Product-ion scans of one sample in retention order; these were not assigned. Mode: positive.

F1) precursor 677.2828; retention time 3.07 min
367.209:100 333.062:23 368.212:17 334.065:3

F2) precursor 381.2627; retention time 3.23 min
381.261:100 84.081:2 70.065:2 81.070:2 95.085:2 119.085:1 363.176:1 121.101:1 107.085:1 93.070:1 72.081:1 301.147:1 69.034:1 83.086:1 273.149:1 193.122:1 149.097:1 127.075:1

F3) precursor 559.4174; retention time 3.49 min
559.412:100 121.101:4 70.065:4 140.068:4 116.070:4 84.081:4 109.065:3 542.429:3 107.085:3 130.086:3 86.096:3 81.033:3 464.660:3 177.055:3 225.114:3 159.117:3 121.965:2 50.036:2

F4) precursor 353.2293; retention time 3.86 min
353.229:100 334.207:2 121.101:1 95.085:1 335.218:1 81.070:1 109.101:1 93.070:1 159.117:1 107.085:1 317.210:1 119.085:1 195.099:1 246.154:1 111.042:1 157.101:1

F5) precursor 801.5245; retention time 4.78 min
411.250:100 413.265:73 412.254:52 414.269:16

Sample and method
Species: Mus musculus
Instrument: Q Exactive
Preparation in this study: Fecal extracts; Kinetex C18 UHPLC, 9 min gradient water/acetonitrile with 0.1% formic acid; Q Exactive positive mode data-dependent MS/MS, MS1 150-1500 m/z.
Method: C18 UHPLC, Q Exactive, positive mode
Material: feces
Strain: C57BL/6N
Study: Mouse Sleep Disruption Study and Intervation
